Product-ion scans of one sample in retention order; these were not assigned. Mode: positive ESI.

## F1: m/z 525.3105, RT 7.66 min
229.154,484  241.142,201  275.119,866  276.130,201  343.751,201  347.162,177  483.369,177  523.391,189  523.446,217  525.307,1000

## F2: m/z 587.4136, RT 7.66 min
95.089,290  158.977,230  319.174,225  345.161,235  519.260,480  521.270,345  541.411,235  549.415,250  584.869,280  587.413,1000

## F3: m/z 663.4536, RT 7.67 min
327.078,186  383.141,512  384.143,128  439.203,771  440.207,160  495.265,1000  496.268,307  551.327,568  552.330,132  607.392,98

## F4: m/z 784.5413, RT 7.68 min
122.097,1000  123.094,134  124.089,244  495.265,119  551.334,122  552.325,74  607.384,72  608.391,106  663.436,69  685.425,94

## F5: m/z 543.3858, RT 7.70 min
111.083,234  122.096,198  135.113,216  179.185,194  216.172,207  237.129,256  248.105,198  511.313,229  541.436,339  543.385,1000

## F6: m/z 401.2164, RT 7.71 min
146.822,885  157.103,869  167.889,853  212.971,836  262.049,951  282.087,869  316.194,853  336.228,820  345.665,1000  355.177,820

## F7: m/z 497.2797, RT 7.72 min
125.126,521  271.325,521  301.021,575  349.182,553  385.138,532  441.224,894  442.225,575  495.364,532  495.772,553  497.276,1000

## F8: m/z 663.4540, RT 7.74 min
251.047,81  327.079,200  383.141,405  439.203,644  440.206,153  495.264,1000  496.270,335  551.328,488  552.332,181  607.390,171

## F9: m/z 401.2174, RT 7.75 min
142.977,549  148.123,569  171.796,549  181.954,549  199.151,569  278.085,745  325.150,618  326.136,784  352.673,1000  383.001,627

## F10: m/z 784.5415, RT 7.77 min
107.075,145  122.097,1000  123.097,172  124.085,261  439.199,196  495.261,172  496.266,88  551.326,122  607.390,100  685.437,117

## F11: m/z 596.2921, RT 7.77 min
122.092,94  215.164,75  223.097,83  441.212,88  486.681,77  497.286,237  499.244,77  560.617,81  594.458,75  596.293,1000

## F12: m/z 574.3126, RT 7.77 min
116.018,1000  131.095,223  163.152,227  188.093,236  291.122,252  347.182,264  445.198,483  534.376,252  537.307,264  543.273,521

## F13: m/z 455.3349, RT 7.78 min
197.989,271  206.040,271  218.008,283  220.025,319  224.088,319  339.001,277  340.005,307  357.006,494  439.239,277  455.329,1000

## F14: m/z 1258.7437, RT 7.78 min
129.990,142  396.854,139  536.836,139  596.291,1000  597.304,475  598.286,151  646.836,142  685.431,278  686.429,223  687.422,194

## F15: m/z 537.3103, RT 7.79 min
251.049,90  259.151,60  282.274,70  318.790,105  322.836,71  329.093,71  343.029,60  440.688,60  495.270,103  537.310,1000

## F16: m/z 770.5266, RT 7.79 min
108.082,1000  109.076,292  194.994,136  424.187,122  438.305,151  438.776,122  439.222,170  685.441,361  686.430,187  728.381,110

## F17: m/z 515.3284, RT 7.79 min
97.102,316  147.119,337  197.008,247  197.041,247  273.071,311  291.077,500  333.257,242  347.140,758  403.210,1000  404.208,363

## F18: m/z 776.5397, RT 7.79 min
116.117,391  439.196,432  440.202,391  495.268,1000  496.267,568  551.330,864  607.392,899  608.391,491  663.455,994  693.993,639

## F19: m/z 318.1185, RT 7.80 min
105.044,512  123.080,352  128.008,380  135.116,474  163.113,427  260.058,1000  261.065,474  262.056,446  300.093,352  316.115,517

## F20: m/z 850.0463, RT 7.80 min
45.986,277  185.104,387  186.099,267  190.125,304  190.164,401  495.272,489  675.973,452  685.434,263  808.003,1000  809.022,313

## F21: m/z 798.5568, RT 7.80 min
63.038,249  132.074,206  136.113,1000  137.110,475  138.115,214  307.091,202  551.332,222  685.447,226  794.514,230  795.574,339

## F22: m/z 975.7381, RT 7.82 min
285.306,278  310.216,304  313.228,247  316.260,502  607.382,224  608.394,247  620.395,243  657.453,251  663.444,281  975.738,1000

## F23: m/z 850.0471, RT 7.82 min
184.111,300  185.108,531  186.124,403  189.141,317  190.127,574  675.978,274  685.434,370  686.434,287  687.419,343  808.000,1000

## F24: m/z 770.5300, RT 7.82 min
108.081,1000  108.102,164  109.080,302  110.080,177  383.152,179  495.266,170  685.436,334  686.440,153  687.437,170  767.499,189

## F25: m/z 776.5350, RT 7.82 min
109.073,261  114.092,453  439.198,369  495.265,1000  496.267,217  551.327,793  552.329,308  607.389,771  608.391,241  663.447,227

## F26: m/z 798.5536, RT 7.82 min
134.093,304  136.077,136  136.112,1000  137.109,291  186.033,143  551.317,136  552.346,192  685.438,219  686.437,306  795.561,157

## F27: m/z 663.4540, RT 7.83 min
327.079,360  383.142,758  384.144,163  439.204,945  440.207,246  495.266,1000  496.268,376  551.327,431  552.329,185  607.390,122

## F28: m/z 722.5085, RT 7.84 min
383.140,45  439.203,57  495.265,108  496.265,36  551.325,80  552.326,28  607.388,39  608.397,35  685.434,1000  686.436,185

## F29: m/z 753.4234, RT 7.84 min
94.064,264  424.281,143  495.242,143  550.614,151  607.392,163  685.437,1000  686.432,808  687.449,262  692.421,249  728.511,148

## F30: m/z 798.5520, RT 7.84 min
136.112,1000  137.110,698  439.200,283  495.256,166  551.322,316  607.381,169  608.390,188  613.400,150  685.438,215  686.405,174

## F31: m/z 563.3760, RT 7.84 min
200.084,278  259.241,256  300.769,324  369.202,233  482.794,273  506.281,239  543.311,239  561.356,398  561.408,290  563.379,1000

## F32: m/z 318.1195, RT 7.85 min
123.083,140  160.005,129  243.161,129  245.178,160  260.066,187  292.184,138  300.233,763  301.237,336  308.942,149  316.264,1000

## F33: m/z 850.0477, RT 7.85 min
185.112,1000  186.112,256  186.134,780  187.124,341  188.111,302  189.137,269  563.953,207  685.427,711  686.437,308  808.002,315

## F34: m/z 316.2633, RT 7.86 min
128.014,121  154.074,144  245.195,133  260.058,146  286.214,216  291.175,121  300.234,789  301.240,535  302.243,251  316.263,1000

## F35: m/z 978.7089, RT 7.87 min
314.258,60  315.184,66  316.262,1000  317.269,380  318.271,83  495.258,79  675.462,71  685.441,59  975.740,120  976.740,83

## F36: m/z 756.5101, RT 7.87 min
94.065,818  94.086,175  95.079,245  147.068,189  551.314,245  685.430,1000  686.437,692  688.439,185  711.961,182  753.476,325

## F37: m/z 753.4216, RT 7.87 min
94.065,444  135.115,116  495.264,137  647.421,191  685.440,1000  686.433,527  687.434,174  692.407,149  751.553,131  751.838,135

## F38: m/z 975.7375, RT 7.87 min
309.130,166  312.174,150  313.226,302  316.188,120  316.263,1000  317.259,278  657.417,168  685.435,182  686.444,130  975.737,410

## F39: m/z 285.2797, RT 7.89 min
103.073,386  170.099,584  173.040,446  190.160,564  196.115,426  201.201,416  225.055,426  226.137,1000  226.158,446  252.166,485

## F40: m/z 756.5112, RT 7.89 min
94.066,590  95.068,198  383.278,198  647.406,293  684.040,267  685.435,1000  686.444,724  687.441,263  692.904,332  722.358,284

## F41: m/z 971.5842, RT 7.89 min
280.346,379  309.136,1000  311.248,361  495.260,324  607.392,347  675.473,315  685.435,763  686.432,466  897.490,384  971.578,375

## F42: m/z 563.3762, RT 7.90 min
198.194,199  241.903,203  359.157,252  385.983,186  507.334,190  525.301,248  560.370,195  561.329,199  561.398,288  563.378,1000

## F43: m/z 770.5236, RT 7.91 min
108.081,1000  109.075,313  156.144,99  439.192,116  440.195,151  495.271,203  496.260,120  497.267,102  685.433,264  686.451,120

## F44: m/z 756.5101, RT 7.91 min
93.054,171  94.066,365  95.067,221  649.882,130  685.437,1000  686.441,410  687.416,155  688.454,150  692.393,155  692.917,134

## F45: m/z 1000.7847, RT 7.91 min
256.267,482  338.340,440  341.268,354  439.195,417  495.267,562  551.328,699  552.326,634  607.389,1000  663.449,447  664.459,449

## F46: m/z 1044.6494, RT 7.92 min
647.413,315  685.433,200  691.414,696  691.912,682  692.411,1000  692.918,519  693.416,412  694.413,209  701.422,182  721.368,193

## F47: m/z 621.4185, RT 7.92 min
147.075,162  179.116,123  215.126,127  455.204,130  523.100,172  601.061,195  618.498,198  619.400,127  619.435,260  621.420,1000

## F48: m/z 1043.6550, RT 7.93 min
647.428,427  691.413,863  691.919,784  692.410,1000  692.918,646  693.421,314  693.915,184  720.371,279  721.385,172  722.372,188

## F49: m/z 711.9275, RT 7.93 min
201.164,510  374.114,510  479.224,677  554.183,490  647.417,854  648.409,1000  649.286,615  662.435,531  690.438,552  705.348,865

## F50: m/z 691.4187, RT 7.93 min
193.163,88  255.174,103  545.345,97  618.616,90  645.358,90  648.426,128  687.435,893  687.537,111  688.446,1000  689.444,319

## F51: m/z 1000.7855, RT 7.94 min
256.262,263  338.342,1000  339.341,259  341.263,257  495.264,700  496.266,290  552.330,304  607.388,375  608.385,284  663.453,578

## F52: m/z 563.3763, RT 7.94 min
239.113,187  335.266,224  429.272,182  511.318,206  525.410,220  560.395,187  561.382,336  561.434,196  561.488,187  563.368,1000

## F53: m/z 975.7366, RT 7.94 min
309.129,270  310.136,178  310.245,166  312.268,223  313.238,332  314.234,208  495.257,214  685.438,314  686.453,234  975.734,1000

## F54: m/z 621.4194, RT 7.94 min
150.093,279  240.932,246  252.163,224  255.174,229  269.175,229  457.213,235  618.476,399  619.424,470  619.899,262  621.420,1000

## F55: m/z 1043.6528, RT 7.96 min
647.416,319  648.424,231  664.311,135  691.413,842  691.908,1000  692.408,324  692.904,533  693.408,161  693.915,209  721.381,144

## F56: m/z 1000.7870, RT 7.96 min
338.342,779  341.268,224  495.264,1000  496.270,245  551.328,917  552.333,413  607.389,534  608.388,381  663.448,782  664.448,307

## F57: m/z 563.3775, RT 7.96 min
196.117,158  295.925,165  387.238,192  393.250,188  515.403,169  517.547,158  559.552,173  560.418,188  561.411,304  563.376,1000

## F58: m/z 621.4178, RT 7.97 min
184.891,151  311.304,159  335.164,206  520.318,163  594.045,175  618.417,242  618.438,175  618.454,234  619.399,242  621.410,1000

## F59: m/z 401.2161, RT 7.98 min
191.138,639  192.014,500  194.030,631  201.766,475  263.051,606  271.110,484  278.037,459  278.082,853  345.658,1000  353.676,812

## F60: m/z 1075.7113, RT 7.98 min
411.315,35  413.266,353  414.268,159  495.256,26  685.434,1000  685.593,23  686.437,494  687.436,126  688.446,22

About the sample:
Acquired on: maXis
Extract: methanol
Run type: standard
Dose: 10 µM
Study: NIH Pharmacologically Active Library
Accession: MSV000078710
